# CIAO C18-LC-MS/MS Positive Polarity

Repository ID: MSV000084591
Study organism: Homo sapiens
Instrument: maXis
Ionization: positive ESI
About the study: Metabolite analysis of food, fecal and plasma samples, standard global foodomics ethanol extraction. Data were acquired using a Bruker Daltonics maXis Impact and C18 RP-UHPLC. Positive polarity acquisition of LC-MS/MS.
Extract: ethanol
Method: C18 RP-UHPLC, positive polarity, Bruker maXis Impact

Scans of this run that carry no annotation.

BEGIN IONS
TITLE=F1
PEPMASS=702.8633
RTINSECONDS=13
80.947 16
96.920 11
164.028 11
191.040 31
196.863 26
198.861 18
203.052 64
206.891 67
208.889 32
216.921 100
218.918 33
226.950 10
254.821 32
256.822 32
258.815 27
264.851 34
266.847 42
268.846 18
272.793 9
322.813 11
324.810 12
332.839 10
380.770 9
382.761 10
384.762 12
390.796 16
392.794 10
644.010 24
END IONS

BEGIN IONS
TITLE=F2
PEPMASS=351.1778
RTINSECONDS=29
95.084 4
120.079 100
121.083 14
123.079 11
131.052 7
166.084 26
179.107 5
193.082 6
195.098 5
291.156 7
351.179 11
END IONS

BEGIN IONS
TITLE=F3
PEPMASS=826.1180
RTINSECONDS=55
146.058 2
188.070 30
189.070 5
205.096 10
206.103 3
209.079 4
622.028 100
623.035 12
624.026 3
644.011 4
END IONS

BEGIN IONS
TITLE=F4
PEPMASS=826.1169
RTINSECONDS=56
146.060 2
188.068 36
189.074 4
205.096 8
206.097 2
209.076 4
622.028 100
623.029 15
644.007 2
END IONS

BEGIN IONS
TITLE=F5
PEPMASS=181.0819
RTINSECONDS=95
77.038 29
81.033 5
93.068 4
95.049 4
97.968 5
105.032 100
106.036 7
123.079 24
124.081 7
137.101 5
END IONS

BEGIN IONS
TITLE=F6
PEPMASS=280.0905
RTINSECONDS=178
65.040 5
68.049 4
92.047 39
93.052 7
95.084 4
107.058 7
108.043 52
109.046 10
122.071 10
123.077 6
124.086 100
125.087 10
156.009 61
157.013 5
186.031 65
187.035 4
202.053 4
204.041 30
205.041 4
213.111 25
214.115 5
END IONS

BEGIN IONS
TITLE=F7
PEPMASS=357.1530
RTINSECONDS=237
97.063 63
109.062 34
123.081 38
126.042 54
137.054 40
145.015 47
161.063 29
163.027 30
167.037 30
183.067 29
189.039 82
205.081 31
207.055 58
209.076 79
211.091 60
233.071 100
238.093 38
251.082 68
260.109 50
277.091 42
303.134 29
335.153 66
347.172 31
END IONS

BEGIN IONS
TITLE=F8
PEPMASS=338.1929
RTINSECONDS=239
89.057 90
97.063 53
115.073 32
123.077 44
131.066 44
139.005 34
145.019 33
157.016 39
177.128 30
189.040 48
193.082 37
196.086 75
205.088 41
207.052 35
209.080 100
223.098 47
231.138 30
233.069 47
240.108 31
249.146 43
262.121 34
277.096 54
278.105 48
315.151 31
319.155 30
321.154 36
END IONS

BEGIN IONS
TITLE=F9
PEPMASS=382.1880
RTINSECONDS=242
87.044 5
89.061 6
97.064 5
111.044 7
111.077 5
125.020 5
129.052 5
169.048 4
183.075 5
189.041 5
196.105 4
209.077 10
233.066 5
287.148 7
305.162 5
307.146 4
331.171 5
347.162 5
349.181 5
357.663 4
379.184 4
379.680 17
380.174 10
382.188 100
END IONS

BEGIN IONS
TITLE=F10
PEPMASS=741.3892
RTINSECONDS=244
137.059 3
209.077 3
269.131 2
359.154 2
741.385 100
END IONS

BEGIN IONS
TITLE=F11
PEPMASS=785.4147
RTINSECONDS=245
133.085 1
403.192 1
785.414 100
END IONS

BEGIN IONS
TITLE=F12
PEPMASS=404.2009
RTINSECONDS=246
89.061 4
95.050 3
123.038 3
123.077 5
125.021 4
133.083 3
137.056 4
161.063 4
181.081 4
189.041 3
197.076 6
221.111 3
233.065 5
251.082 5
253.141 3
255.117 3
261.128 5
303.147 3
329.154 3
331.167 3
347.163 5
349.178 6
376.206 3
391.195 3
393.210 3
401.190 6
401.697 7
404.200 100
END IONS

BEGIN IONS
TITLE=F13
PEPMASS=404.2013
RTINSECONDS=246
87.043 6
109.062 7
115.074 6
121.101 6
123.040 16
137.055 8
139.005 14
165.088 9
169.084 6
183.078 9
197.076 11
233.071 12
245.043 7
255.121 8
303.137 7
331.171 9
404.199 100
END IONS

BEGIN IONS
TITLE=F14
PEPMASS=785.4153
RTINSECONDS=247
123.044 1
357.150 1
397.180 1
403.188 2
427.198 2
429.214 1
785.414 100
END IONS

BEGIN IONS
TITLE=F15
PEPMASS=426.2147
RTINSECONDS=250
89.059 5
99.042 3
133.083 3
139.072 3
157.015 3
180.099 3
209.079 6
210.077 3
223.096 3
233.069 3
237.107 5
251.121 4
253.108 4
259.114 3
260.112 3
267.120 6
271.116 3
305.156 3
321.125 4
347.164 5
349.179 4
375.199 4
391.188 7
393.213 3
407.222 3
423.205 8
423.706 7
426.213 100
END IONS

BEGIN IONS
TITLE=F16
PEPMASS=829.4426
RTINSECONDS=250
120.079 2
181.088 1
209.078 3
267.114 1
419.205 2
736.734 1
829.443 100
END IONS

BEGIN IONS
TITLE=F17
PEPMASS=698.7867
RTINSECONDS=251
72.081 4
103.053 3
120.079 100
121.082 6
159.075 8
177.085 64
178.089 5
207.111 11
230.076 8
235.106 13
240.133 16
244.093 5
267.146 3
268.126 8
306.146 7
324.154 9
327.090 3
337.148 10
359.121 3
382.172 11
383.167 3
480.175 4
497.199 15
498.200 5
566.218 3
594.218 6
611.243 7
612.233 3
END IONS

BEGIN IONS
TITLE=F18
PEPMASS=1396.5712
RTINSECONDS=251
382.172 16
497.196 26
611.241 34
612.240 13
657.286 40
723.259 13
740.286 100
741.282 51
742.285 12
852.299 26
853.302 13
869.327 61
870.325 29
871.321 13
909.325 34
926.348 69
927.353 36
928.351 16
1045.425 20
1046.426 13
1056.397 17
1073.418 68
1074.425 40
1075.423 26
1220.488 35
1221.488 25
1307.532 14
1396.564 12
END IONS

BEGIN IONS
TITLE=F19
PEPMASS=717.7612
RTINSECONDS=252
120.080 44
177.086 23
235.110 8
325.160 8
329.155 9
403.197 12
434.147 10
440.146 10
461.152 11
469.664 17
470.161 11
491.658 7
497.196 7
527.687 10
542.193 12
584.694 7
615.722 12
616.219 23
629.720 8
638.727 11
673.736 8
682.239 27
682.736 26
685.254 9
685.761 9
709.244 19
715.406 10
717.760 100
END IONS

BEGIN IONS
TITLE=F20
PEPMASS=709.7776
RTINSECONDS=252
91.051 5
120.079 100
121.082 8
159.073 8
177.086 52
178.088 11
197.076 10
207.110 14
209.078 7
229.105 6
235.105 13
236.111 5
240.132 7
267.151 7
297.133 7
324.155 17
329.155 5
337.155 11
357.145 5
400.207 5
403.198 8
479.192 6
480.171 7
534.713 5
550.221 12
572.215 5
594.227 6
634.233 5
END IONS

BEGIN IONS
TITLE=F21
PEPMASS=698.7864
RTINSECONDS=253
72.081 8
120.079 100
121.083 10
159.075 8
169.059 5
177.085 64
178.087 6
207.112 13
209.076 5
230.075 9
235.105 12
240.132 13
244.094 7
268.129 8
299.098 4
306.145 4
324.154 6
327.097 4
337.152 9
344.120 5
354.172 4
382.172 10
383.158 5
430.155 5
497.200 12
498.181 5
594.221 9
611.238 6
END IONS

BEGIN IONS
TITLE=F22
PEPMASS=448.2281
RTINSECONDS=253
99.043 4
111.043 9
123.041 6
133.085 9
139.005 7
153.090 5
173.079 8
181.083 7
195.102 4
205.087 4
209.078 4
225.038 6
229.043 5
235.090 5
249.109 6
253.072 7
347.156 4
445.222 8
445.718 14
448.227 100
END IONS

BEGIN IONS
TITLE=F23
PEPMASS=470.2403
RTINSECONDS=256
87.043 2
95.084 2
99.042 5
111.043 3
137.054 7
179.105 3
181.080 3
193.082 3
209.079 10
224.097 3
225.069 3
237.111 5
249.109 4
255.124 3
267.118 7
277.098 3
305.159 3
325.159 3
341.165 2
375.203 2
393.208 3
409.179 4
435.212 6
445.214 3
453.217 3
467.226 8
467.734 6
470.240 100
END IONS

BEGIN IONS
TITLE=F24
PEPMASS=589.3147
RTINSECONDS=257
89.060 4
95.049 1
111.044 3
123.040 2
133.083 5
177.110 2
197.076 2
209.078 2
261.132 2
267.117 1
283.117 1
287.145 1
305.158 3
323.146 2
329.154 1
341.151 1
349.183 3
393.211 2
437.235 4
481.258 3
503.252 1
525.288 2
564.293 3
565.292 1
586.303 21
586.801 12
587.302 7
589.311 100
END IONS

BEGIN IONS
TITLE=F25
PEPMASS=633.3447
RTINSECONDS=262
89.058 4
111.043 1
133.084 7
137.058 1
144.074 1
155.069 1
173.078 1
177.110 3
181.084 1
209.075 1
217.104 1
261.129 1
305.157 2
311.076 1
323.144 2
325.165 2
333.062 3
349.184 2
375.201 1
393.210 1
437.237 1
481.259 1
608.316 1
630.331 18
630.831 12
631.333 4
631.830 1
633.338 100
END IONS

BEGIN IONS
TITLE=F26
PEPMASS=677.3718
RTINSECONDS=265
89.059 10
111.043 4
131.068 2
133.084 16
134.087 2
137.058 2
155.065 1
177.110 6
181.083 2
195.121 1
197.077 2
209.078 2
221.130 2
323.143 1
331.178 1
341.161 3
349.179 2
369.148 1
415.189 2
437.235 2
481.265 2
525.284 2
652.346 1
655.350 1
674.354 15
674.858 12
675.364 6
677.364 100
END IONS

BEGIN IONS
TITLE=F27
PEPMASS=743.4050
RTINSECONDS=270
87.041 2
89.058 11
111.041 2
133.084 16
175.093 2
177.111 5
197.079 2
209.073 2
221.130 2
243.121 2
287.147 2
305.151 3
349.186 3
381.183 2
393.206 2
399.201 2
437.231 2
481.261 3
482.264 2
525.293 4
613.333 2
699.382 2
721.389 2
740.398 12
740.896 10
741.389 3
741.890 2
743.403 100
END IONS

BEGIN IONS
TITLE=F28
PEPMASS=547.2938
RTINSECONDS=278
89.059 28
113.058 29
123.041 43
133.084 30
137.054 27
155.066 18
177.111 24
197.075 32
199.094 16
209.077 30
211.094 21
217.107 19
255.118 31
261.133 16
267.118 23
281.134 18
283.112 25
305.154 22
313.158 19
349.185 18
393.206 32
437.240 55
481.259 62
482.266 19
525.288 47
545.286 76
545.619 45
547.291 100
END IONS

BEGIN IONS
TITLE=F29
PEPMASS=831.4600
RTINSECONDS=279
89.059 6
131.070 2
133.084 16
137.057 3
175.094 2
177.111 6
195.122 1
197.076 2
209.078 3
221.135 2
243.122 2
251.123 2
269.132 2
283.177 1
287.147 2
305.156 2
331.172 2
375.197 2
437.233 3
443.218 2
481.260 3
482.266 2
525.286 5
569.311 2
828.452 9
828.943 8
829.453 4
831.457 100
END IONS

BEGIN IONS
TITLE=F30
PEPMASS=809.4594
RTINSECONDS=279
89.058 62
123.039 11
131.068 18
133.084 100
134.088 17
137.057 10
155.069 13
175.094 19
177.111 43
181.084 11
197.080 16
209.077 9
221.133 14
222.140 9
223.094 10
243.123 10
283.114 9
329.150 15
403.200 12
415.188 9
419.234 12
437.224 12
453.210 9
457.229 10
475.216 9
481.267 12
806.429 32
806.935 18
END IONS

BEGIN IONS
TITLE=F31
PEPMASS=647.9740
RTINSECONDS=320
99.044 10
123.041 16
123.079 9
137.056 19
153.085 8
169.043 8
181.082 15
183.064 9
195.098 12
197.077 19
209.081 11
223.092 10
237.110 10
253.100 9
255.118 14
267.119 11
271.117 9
283.121 10
295.154 11
329.153 8
341.154 8
343.172 9
345.153 10
372.820 100
373.825 8
472.303 11
645.344 9
647.977 34
END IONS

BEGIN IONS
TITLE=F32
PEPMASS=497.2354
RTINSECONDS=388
97.065 19
99.042 12
123.040 22
123.079 30
137.058 14
139.076 10
163.071 10
179.066 19
179.103 11
181.081 12
184.072 100
185.070 12
193.082 14
195.097 17
197.074 10
209.078 17
223.093 17
235.128 14
237.108 17
251.088 11
253.101 14
253.138 13
255.120 14
267.118 11
269.141 11
309.163 11
495.255 11
497.237 10
END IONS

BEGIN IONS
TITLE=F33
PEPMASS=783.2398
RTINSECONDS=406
97.065 2
99.044 2
123.040 2
123.077 2
137.054 1
179.067 1
181.082 3
184.072 80
185.076 3
193.084 3
195.100 2
197.076 3
209.075 2
223.091 1
237.110 3
239.121 2
251.124 3
255.117 2
267.120 2
269.128 2
291.148 2
293.172 1
401.181 2
403.189 2
425.213 2
437.213 2
781.414 3
783.240 100
END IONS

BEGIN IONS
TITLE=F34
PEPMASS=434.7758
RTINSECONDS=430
81.071 7
98.980 7
99.044 12
105.069 100
106.075 6
109.064 6
109.100 7
115.075 10
121.096 8
123.038 9
123.080 18
130.025 10
139.004 12
155.005 6
165.088 7
169.086 8
181.079 6
197.074 8
209.073 7
212.103 10
225.107 6
255.105 11
337.183 9
337.271 7
375.251 6
410.312 8
411.313 7
427.337 33
END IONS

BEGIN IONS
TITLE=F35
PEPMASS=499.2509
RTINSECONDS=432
97.064 12
99.043 9
104.106 15
113.058 9
123.041 38
123.079 21
124.998 9
137.055 15
139.073 10
179.103 23
181.082 34
183.060 10
184.073 100
185.073 10
193.081 14
195.099 24
197.080 16
209.078 19
223.090 10
237.110 16
251.127 9
253.104 9
255.117 14
267.118 12
283.115 9
295.116 11
295.145 10
311.142 11
END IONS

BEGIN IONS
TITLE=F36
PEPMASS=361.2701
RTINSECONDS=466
81.070 6
95.084 7
97.064 14
99.045 12
101.060 18
107.074 6
111.042 6
123.042 6
123.077 5
135.080 5
137.096 7
157.094 5
169.084 6
203.104 5
209.077 5
301.181 7
305.212 7
361.272 100
END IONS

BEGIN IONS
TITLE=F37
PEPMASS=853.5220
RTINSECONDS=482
97.066 6
113.059 6
121.098 5
123.040 20
123.078 8
133.084 12
137.055 14
157.084 6
177.086 6
177.110 7
181.084 6
184.070 8
197.077 11
223.093 6
251.123 6
255.115 6
271.114 6
283.117 6
309.277 61
310.280 12
311.146 6
385.183 7
403.194 6
455.226 6
459.221 8
471.223 5
851.007 6
853.514 100
END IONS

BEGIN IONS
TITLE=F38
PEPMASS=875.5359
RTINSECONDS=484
89.058 7
99.043 6
123.038 12
123.079 6
133.084 25
137.057 9
155.068 6
184.069 12
197.079 13
209.075 9
237.109 5
239.125 6
251.123 8
253.104 6
255.119 8
267.119 6
269.135 5
271.114 6
283.124 6
295.154 5
309.277 52
310.282 15
443.225 6
455.228 7
485.235 5
873.010 6
873.529 6
875.530 100
END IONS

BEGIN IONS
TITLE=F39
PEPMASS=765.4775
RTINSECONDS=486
89.058 12
97.063 11
123.040 13
123.080 11
133.084 20
137.054 13
137.095 8
151.072 6
169.084 6
181.083 11
184.071 100
185.075 12
193.081 6
197.077 16
209.077 7
237.106 8
253.141 6
267.120 6
269.137 7
309.279 68
310.281 17
329.151 9
353.159 8
403.200 10
415.193 6
461.239 7
763.410 7
763.451 9
END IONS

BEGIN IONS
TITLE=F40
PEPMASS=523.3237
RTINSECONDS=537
97.064 17
109.099 27
121.100 18
123.039 49
123.078 27
123.114 16
137.056 21
163.072 18
165.090 28
177.089 26
179.104 21
181.082 19
193.080 33
195.097 22
197.077 22
209.078 31
223.089 17
235.131 28
251.122 29
255.120 18
267.119 18
279.119 19
281.134 25
295.116 19
295.147 23
307.148 23
521.307 38
523.325 100
END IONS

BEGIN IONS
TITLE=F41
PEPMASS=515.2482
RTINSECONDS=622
97.063 40
123.040 100
123.079 58
124.085 27
137.056 36
139.074 31
169.084 28
177.087 33
181.082 70
183.060 51
193.083 35
195.096 52
197.077 55
209.076 62
211.093 39
223.092 45
237.107 49
251.125 28
253.103 27
253.139 30
255.120 87
256.262 33
267.118 40
283.261 35
295.151 38
311.146 29
512.503 38
513.266 37
END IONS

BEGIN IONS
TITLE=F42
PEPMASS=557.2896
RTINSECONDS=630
97.064 27
121.100 25
123.039 77
123.079 51
124.086 39
137.057 50
137.095 27
177.086 30
179.102 48
181.082 100
183.061 31
193.083 41
195.097 57
197.078 33
209.077 35
211.095 30
221.115 29
223.092 30
237.109 56
251.126 30
255.119 59
267.120 29
293.169 29
295.114 25
295.150 54
311.146 40
329.157 26
557.288 30
END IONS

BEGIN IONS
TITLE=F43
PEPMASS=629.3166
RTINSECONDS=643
97.063 23
109.100 15
123.041 52
123.079 40
124.086 23
137.056 32
139.073 16
177.088 19
179.103 19
181.082 34
193.081 17
195.099 30
197.077 30
209.078 25
211.094 19
223.095 15
237.109 18
255.120 46
295.152 23
309.130 15
311.148 20
313.159 27
323.145 29
325.160 19
329.157 100
341.154 26
385.185 15
627.529 36
END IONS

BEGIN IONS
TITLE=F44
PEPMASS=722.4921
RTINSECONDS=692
109.100 2
123.041 3
123.080 2
137.056 3
181.083 2
197.074 2
237.109 2
255.118 2
329.156 3
363.177 2
383.139 3
415.191 2
439.205 16
440.205 5
495.267 82
496.270 29
497.271 4
551.330 100
552.333 34
553.337 6
607.392 87
608.397 33
609.401 8
663.454 56
664.459 24
665.463 5
685.435 27
686.438 5
END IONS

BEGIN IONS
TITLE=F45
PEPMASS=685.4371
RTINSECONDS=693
121.060 2
123.039 4
123.079 4
124.084 2
137.056 4
181.079 3
193.081 2
195.098 2
197.078 4
209.077 2
223.091 2
237.109 3
239.125 2
255.118 4
281.136 2
295.148 2
311.145 3
313.160 2
325.164 2
329.157 5
341.157 2
367.167 2
369.153 2
369.188 3
381.188 3
383.199 2
385.182 2
685.436 100
END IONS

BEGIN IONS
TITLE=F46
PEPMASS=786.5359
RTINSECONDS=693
122.095 3
123.040 6
123.080 2
124.085 70
125.088 4
137.057 2
181.082 4
184.072 100
185.074 6
197.077 2
255.121 4
295.147 2
387.200 2
427.226 2
439.207 3
443.222 3
495.267 23
496.273 7
551.328 32
552.329 12
553.338 2
607.392 32
608.396 13
609.397 3
663.454 24
664.457 14
665.456 3
784.586 5
END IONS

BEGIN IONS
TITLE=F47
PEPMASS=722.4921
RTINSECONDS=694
123.040 3
123.079 5
137.056 2
193.079 3
197.076 3
209.079 2
235.128 2
237.106 2
255.118 3
329.154 4
363.172 3
383.146 3
439.203 20
440.207 5
495.266 98
496.270 30
497.277 6
551.328 100
552.333 36
553.338 8
607.391 92
608.396 32
609.400 7
663.453 53
664.457 24
665.464 5
685.437 29
686.439 7
END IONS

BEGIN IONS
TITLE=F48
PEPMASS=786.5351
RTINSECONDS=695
99.042 2
123.041 4
123.081 4
124.085 53
125.089 4
137.057 3
181.082 3
184.072 100
185.075 9
195.100 3
197.077 3
209.077 4
211.093 2
237.109 4
255.121 2
267.121 3
387.198 4
425.219 3
439.205 4
495.267 19
496.273 6
551.330 19
552.335 8
607.391 20
608.397 7
663.458 11
664.457 8
784.583 7
END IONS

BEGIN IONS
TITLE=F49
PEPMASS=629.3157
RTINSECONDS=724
97.063 20
123.040 45
123.079 22
137.056 37
179.104 16
181.083 25
183.063 18
193.082 19
195.098 25
197.077 20
209.078 36
237.110 31
253.102 18
255.120 33
267.120 15
283.114 15
295.150 17
297.131 20
309.131 20
311.144 25
313.158 36
323.148 32
325.159 17
329.156 100
341.156 28
369.185 16
627.531 17
629.312 20
END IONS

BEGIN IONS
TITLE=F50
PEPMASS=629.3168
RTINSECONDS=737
123.041 52
137.055 49
181.081 43
183.060 23
193.083 21
195.098 47
197.076 45
209.079 45
221.113 18
223.092 30
235.128 17
237.109 27
253.102 18
255.120 55
267.119 20
295.150 20
309.135 20
311.144 24
313.163 38
323.147 34
325.165 24
327.137 16
329.157 100
341.156 39
367.172 16
369.188 21
627.332 17
629.315 21
END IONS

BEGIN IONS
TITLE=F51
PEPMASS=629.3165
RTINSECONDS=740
123.040 62
137.055 44
179.066 20
179.104 15
181.083 65
183.062 32
193.085 15
195.097 32
197.077 29
209.077 49
211.093 23
223.092 15
237.108 27
255.121 39
267.118 24
269.136 16
295.150 22
311.144 22
313.161 41
323.147 34
325.161 29
327.137 17
327.177 18
329.154 100
330.157 16
341.156 35
627.324 17
629.319 15
END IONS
